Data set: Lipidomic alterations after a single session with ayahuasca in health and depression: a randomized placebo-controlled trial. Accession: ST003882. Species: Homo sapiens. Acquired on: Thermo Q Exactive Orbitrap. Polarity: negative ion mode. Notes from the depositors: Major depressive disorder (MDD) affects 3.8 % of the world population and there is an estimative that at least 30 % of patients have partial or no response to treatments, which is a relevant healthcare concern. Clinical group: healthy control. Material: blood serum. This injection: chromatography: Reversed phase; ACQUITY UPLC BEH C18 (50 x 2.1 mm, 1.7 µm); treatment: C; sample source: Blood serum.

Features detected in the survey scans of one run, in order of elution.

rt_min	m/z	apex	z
12.01	329.1971	2.0e5	-
12.01	330.1646	1.7e5	-
12.01	381.1324	1.7e5	-
12.02	241.1810	3.5e5	-
12.02	409.3324	2.6e5	-
12.02	187.0099	2.5e5	-
12.02	241.0716	1.8e5	-
12.03	507.4782	3.8e5	-
12.03	409.4052	2.5e5	-
12.03	341.2067	1.9e5	-
12.05	301.2022	4.0e5	-
12.05	247.1187	2.4e5	-
12.05	309.1532	1.8e5	-
12.05	397.2240	1.8e5	-
12.05	277.1293	1.6e5	-
12.06	411.1792	3.3e5	-
12.06	357.1560	2.8e5	-
12.06	353.3062	2.6e5	-
12.06	203.0926	2.5e5	-
12.06	165.0669	2.2e5	-
12.06	371.2803	2.1e5	-
12.06	231.1238	1.9e5	-
12.07	417.3226	4.0e5	-
12.07	459.2605	3.9e5	-
12.07	383.2806	3.4e5	-
12.07	206.9946	3.3e5	-
12.07	425.3276	3.3e5	-
12.07	387.1663	3.2e5	-
12.07	367.2854	3.2e5	-
12.07	445.2081	3.1e5	-
12.07	151.0401	3.1e5	-
12.07	401.2545	2.8e5	-
12.07	531.3175	2.7e5	-
12.07	208.0156	2.5e5	-
12.07	281.1746	2.2e5	-
12.07	459.2238	2.1e5	-
12.07	287.0449	2.1e5	-
12.07	240.1606	1.9e5	-
12.07	668.6029	1.9e5	-
12.08	361.1872	4.2e5	-
12.08	401.1817	3.4e5	-
12.08	311.2593	3.3e5	-
12.08	319.1399	3.2e5	-
12.08	269.1762	3.2e5	-
12.08	561.3269	3.0e5	-
12.08	495.4419	2.6e5	-
12.08	282.2522	2.4e5	-
12.08	377.9670	2.1e5	-
12.08	337.2056	2.0e5	-
12.08	413.2546	1.9e5	-
12.08	358.9619	1.8e5	-
12.09	285.2710	4.1e5	-
12.09	155.1078	3.9e5	-
12.09	126.0925	2.3e5	-
12.09	387.2389	2.2e5	-
12.09	255.0877	2.2e5	-
12.09	501.3070	2.2e5	-
12.09	267.2331	2.1e5	-
12.09	515.2848	1.9e5	-
12.11	419.2285	4.0e5	-
12.11	287.1866	3.7e5	-
12.11	341.2698	3.6e5	-
12.11	437.1951	2.3e5	-
12.11	380.1573	1.9e5	-
12.12	341.2333	3.8e5	-
12.12	357.2285	2.7e5	-
12.12	549.5252	2.7e5	-
12.12	423.4209	2.6e5	-
12.12	350.9478	2.5e5	-
12.12	314.1686	2.4e5	-
12.12	137.0608	2.3e5	-
12.12	425.1947	2.1e5	-
12.12	487.2546	2.1e5	-
12.13	684.5979	3.8e5	-
12.13	311.1270	3.4e5	-
12.13	417.2498	3.4e5	-
12.13	397.3323	3.3e5	-
12.13	467.3741	2.9e5	-
12.13	359.2441	2.6e5	-
12.13	141.0226	2.4e5	-
12.13	267.1239	2.4e5	-
12.13	415.2705	2.2e5	-
12.13	419.2399	2.2e5	-
12.13	591.5720	2.1e5	-
12.14	409.1636	3.9e5	-
12.14	313.2386	3.5e5	-
12.14	473.2391	3.4e5	-
12.14	429.2495	3.4e5	-
12.14	197.0821	2.8e5	-
12.14	291.1452	2.5e5	-
12.14	687.5718	2.5e5	-
12.14	149.0608	2.4e5	-
12.14	397.1624	2.4e5	-
12.14	377.1823	2.4e5	-
12.14	341.3062	2.3e5	-
12.14	206.1551	2.3e5	-
12.14	479.3229	2.0e5	-
12.14	355.1762	1.9e5	-
12.14	353.1990	1.9e5	-
12.14	478.2299	1.8e5	-
12.14	369.2648	1.7e5	-
12.16	361.2236	3.6e5	-
12.16	199.1341	3.4e5	-
12.16	385.1875	3.1e5	-
12.16	271.1554	2.8e5	-
12.16	197.9632	2.8e5	-
12.16	431.2651	2.3e5	-
12.16	233.1031	1.8e5	-
12.17	383.1438	3.3e5	-
12.17	112.0769	2.9e5	-
12.17	253.1436	2.7e5	-
12.17	485.3090	2.4e5	-
12.17	131.0714	2.3e5	-
12.17	353.2701	2.1e5	-
12.17	325.1652	2.0e5	-
12.18	198.1136	3.6e5	-
12.18	621.0014	1.9e5	-
12.19	214.1896	1.9e5	-
12.20	338.2397	3.4e5	-
12.20	495.4422	2.5e5	-
12.20	287.2231	2.1e5	-
12.20	489.2332	1.8e5	-
12.22	394.2707	2.1e5	-
12.22	343.2489	1.8e5	-
12.22	111.0452	1.8e5	-
12.22	214.1088	1.6e5	-
12.23	141.0226	2.6e5	-
12.23	447.2237	2.6e5	-
12.23	359.2441	2.2e5	-
12.23	295.1537	2.1e5	-
12.23	355.2126	2.1e5	-
12.23	399.2752	2.0e5	-
12.24	396.1470	2.5e5	-
12.24	279.1639	1.7e5	-
12.25	403.2702	3.2e5	-
12.25	450.1983	2.5e5	-
12.25	241.0715	2.5e5	-
12.25	154.9474	1.6e5	-
12.26	347.2077	2.6e5	-
12.26	139.0765	2.5e5	-
12.26	424.3879	2.1e5	-
12.26	165.0670	2.0e5	-
12.26	439.2105	1.7e5	-
12.27	309.1739	3.9e5	-
12.27	503.2865	3.5e5	-
12.27	355.2855	2.7e5	-
12.27	320.1100	2.7e5	-
12.27	145.0870	2.2e5	-
12.27	164.1081	1.7e5	-
12.27	151.0765	1.7e5	-
12.30	214.1531	2.8e5	-
12.30	283.1186	2.5e5	-
12.30	137.0608	2.5e5	-
12.30	369.2645	2.3e5	-
12.30	141.0922	2.2e5	-
12.30	211.0590	1.9e5	-
12.31	229.1444	4.2e5	-
12.31	289.1295	4.2e5	-
12.31	311.2229	2.9e5	-
12.31	166.0874	2.6e5	-
12.31	317.1244	2.6e5	-
12.31	141.0223	2.5e5	-
12.31	169.0507	2.4e5	-
12.31	494.2244	1.7e5	-
12.32	434.2034	1.8e5	-
12.32	439.3796	1.5e5	-
12.34	187.1340	3.1e5	-
12.34	231.1238	2.9e5	-
12.34	461.3122	2.1e5	-
12.34	413.2909	1.8e5	-
12.34	395.1663	1.7e5	-
12.34	370.3045	1.6e5	-
12.35	279.1638	2.5e5	-
12.35	207.0664	2.1e5	-
12.35	168.0302	2.1e5	-
12.35	351.1579	2.0e5	-
12.36	431.1918	2.6e5	-
12.36	229.0382	2.2e5	-
12.36	297.1347	2.1e5	-
12.36	279.1005	2.0e5	-
12.36	325.1060	1.7e5	-
12.36	197.1184	1.5e5	-
12.37	184.0980	4.2e5	-
12.37	173.0819	3.7e5	-
12.37	296.0656	3.1e5	-
12.37	321.1113	2.9e5	-
12.37	483.1732	2.6e5	-
12.37	343.1400	2.2e5	-
12.37	145.0870	2.2e5	-
12.37	484.3129	2.0e5	-
12.38	467.3122	4.3e5	-
12.38	215.1652	3.8e5	-
12.38	269.1396	2.9e5	-
12.38	467.3743	2.4e5	-
12.38	436.1825	2.1e5	-
12.38	424.1806	1.9e5	-
12.38	282.2523	1.7e5	-
12.38	395.3530	1.6e5	-
12.40	173.1183	4.0e5	-
12.40	377.9669	2.2e5	-
12.40	195.1027	2.1e5	-
12.40	353.2158	2.0e5	-
12.41	299.2229	2.8e5	-
12.41	101.0608	2.4e5	-
12.41	141.0227	2.4e5	-
12.41	215.0100	1.4e5	-
12.42	473.2801	3.4e5	-
12.42	367.1529	2.8e5	-
12.42	547.3115	2.1e5	-
12.42	214.1895	1.5e5	-
12.43	200.1738	2.9e5	-
12.44	303.1451	3.9e5	-
12.44	233.1032	2.2e5	-
12.44	385.2597	2.1e5	-
12.44	347.2077	2.1e5	-
12.44	409.3323	1.9e5	-
12.45	266.1516	3.7e5	-
12.45	287.1503	3.5e5	-
12.45	253.1075	2.8e5	-
12.45	369.1684	2.4e5	-
12.45	194.9887	2.2e5	-
12.45	341.1605	2.1e5	-
12.45	323.1267	1.8e5	-
12.45	411.2154	1.4e5	-
12.47	313.2750	3.2e5	-
12.47	467.2059	2.7e5	-
12.47	317.1244	2.1e5	-
12.47	329.1971	2.0e5	-
12.47	141.0921	1.9e5	-
12.47	475.2908	1.7e5	-
12.47	259.0822	1.7e5	-
12.48	352.2130	2.5e5	-
12.48	508.2398	2.3e5	-
12.48	355.1759	2.2e5	-
12.48	297.1707	2.2e5	-
12.48	309.1533	1.9e5	-
12.48	367.1343	1.6e5	-
12.49	403.2340	3.8e5	-
12.49	159.1027	2.9e5	-
12.49	141.0226	2.1e5	-
12.49	269.1030	2.1e5	-
12.49	469.1577	2.1e5	-
12.49	150.0019	2.0e5	-
12.49	483.1735	1.8e5	-
12.49	325.1060	1.8e5	-
12.49	394.2706	1.7e5	-
12.49	501.3071	1.5e5	-
12.50	261.1345	3.2e5	-
12.50	469.2209	2.3e5	-
12.50	517.3014	2.3e5	-
12.50	302.9992	2.2e5	-
12.50	509.3531	2.2e5	-
12.50	355.1529	2.1e5	-
12.50	100.9336	2.0e5	-
12.50	351.2520	2.0e5	-
12.50	447.0350	1.8e5	-
12.50	358.9619	1.7e5	-
12.50	495.4417	1.7e5	-
12.52	245.1395	3.0e5	-
12.52	471.2596	1.4e5	-
12.53	283.1187	2.5e5	-
12.53	253.1437	2.2e5	-
12.53	323.0905	1.7e5	-
12.54	437.1950	2.4e5	-
12.54	144.1111	2.1e5	-
12.54	341.2065	1.7e5	-
12.55	425.1948	2.2e5	-
12.55	391.1976	1.9e5	-
12.55	487.2546	1.9e5	-
12.55	279.1637	1.8e5	-
12.55	621.0009	1.8e5	-
12.55	211.0590	1.7e5	-
12.55	353.1993	1.5e5	-
12.55	243.1964	1.5e5	-
12.56	203.9827	1.3e5	-
12.58	171.0664	3.5e5	-
12.58	297.1347	2.5e5	-
12.58	253.0849	2.2e5	-
12.58	214.1087	1.9e5	-
12.58	399.2752	1.5e5	-
12.59	212.1293	4.0e5	-
12.59	292.1922	2.2e5	-
12.59	131.0714	2.2e5	-
12.59	379.1977	2.1e5	-
12.59	438.1983	2.0e5	-
12.59	395.1476	1.8e5	-
12.59	355.2125	1.7e5	-
12.59	509.2519	1.6e5	-
12.59	432.9507	1.6e5	-
12.59	317.1244	1.6e5	-
12.59	431.2651	1.5e5	-
12.60	467.3126	2.8e5	-
12.60	228.0408	2.0e5	-
12.60	523.2554	1.5e5	-
12.61	459.2239	2.1e5	-
12.61	267.1239	2.0e5	-
12.62	311.1500	2.2e5	-
12.62	182.9500	2.1e5	-
12.62	258.9844	2.1e5	-
12.62	341.2228	1.9e5	-
12.62	137.0608	1.7e5	-
12.62	395.1662	1.6e5	-
12.64	327.1908	3.2e5	-
12.64	257.2396	2.3e5	-
12.64	128.0354	2.2e5	-
12.64	687.5717	2.2e5	-
12.64	371.2800	2.2e5	-
12.64	340.2939	2.2e5	-
12.64	447.0352	1.9e5	-
12.64	401.2543	1.9e5	-
12.64	523.0212	1.8e5	-
12.64	353.2699	1.4e5	-
12.64	413.2907	1.3e5	-
12.65	208.0156	2.6e5	-
12.65	127.0401	2.4e5	-
12.65	380.1572	2.0e5	-
12.65	233.1031	1.8e5	-
12.65	670.5737	1.7e5	-
12.65	489.1907	1.6e5	-
12.65	215.0099	1.6e5	-
12.65	217.0880	1.4e5	-
12.66	165.0669	2.4e5	-
12.66	323.2211	2.0e5	-
12.66	287.0449	1.9e5	-
12.66	391.1977	1.9e5	-
12.66	236.1056	1.4e5	-
12.67	197.0820	2.3e5	-
12.67	436.1826	2.1e5	-
12.67	309.1533	2.1e5	-
12.67	467.3745	1.8e5	-
12.67	313.2021	1.8e5	-
12.67	358.9619	1.8e5	-
12.67	297.2073	1.7e5	-
12.67	439.2105	1.5e5	-
12.69	169.0507	2.6e5	-
12.69	195.1028	1.9e5	-
12.69	338.2397	1.6e5	-
12.70	473.2817	3.0e5	-
12.70	360.0169	2.6e5	-
12.70	494.2243	2.3e5	-
12.70	280.9787	1.7e5	-
12.70	359.2441	1.6e5	-
12.70	293.1162	1.6e5	-
12.71	133.9918	3.3e5	-
12.71	457.2808	2.4e5	-
12.71	355.1762	1.8e5	-
12.71	125.0608	1.6e5	-
12.72	399.2389	2.3e5	-
12.72	434.2028	1.9e5	-
12.72	243.1965	1.9e5	-
12.72	186.0311	1.9e5	-
12.73	423.1794	3.2e5	-
12.73	410.1629	2.9e5	-
12.73	126.9051	2.1e5	-
12.73	168.0303	1.8e5	-
12.73	341.3061	1.3e5	-
12.75	394.1736	3.4e5	-
12.75	329.1971	2.2e5	-
12.75	475.1755	1.5e5	-
12.75	197.1183	1.3e5	-
12.76	209.9690	3.8e5	-
12.76	141.0227	2.1e5	-
12.76	206.1551	2.0e5	-
12.77	396.1465	3.0e5	-
12.77	433.2445	2.3e5	-
12.78	452.2140	2.7e5	-
12.78	473.2389	2.2e5	-
12.78	397.3322	1.9e5	-
12.78	445.2074	1.8e5	-
12.78	135.0453	1.8e5	-
12.78	315.2541	1.8e5	-
12.78	469.2210	1.7e5	-
12.78	144.1111	1.7e5	-
12.78	128.0354	1.6e5	-
12.79	335.1268	3.5e5	-
12.79	325.1423	2.5e5	-
12.79	186.0312	1.8e5	-
12.79	427.1741	1.7e5	-
12.79	448.1827	1.3e5	-
12.81	343.0371	2.9e5	-
12.81	478.2294	2.4e5	-
12.81	369.1685	1.9e5	-
12.81	363.1217	1.7e5	-
12.81	353.3061	1.6e5	-
12.81	282.2521	1.4e5	-
12.81	465.9867	1.2e5	-
12.82	481.2209	1.8e5	-
12.82	281.0368	1.5e5	-
12.82	357.1321	1.5e5	-
12.83	337.1424	2.9e5	-
12.83	519.1492	2.6e5	-
12.83	137.0608	1.7e5	-
12.83	415.1742	1.3e5	-
12.84	153.0227	2.2e5	-
12.84	536.2719	1.9e5	-
12.84	459.9702	1.5e5	-
12.85	295.0955	3.0e5	-
12.85	349.1423	2.9e5	-
12.85	422.2042	2.2e5	-
12.85	297.1346	1.8e5	-
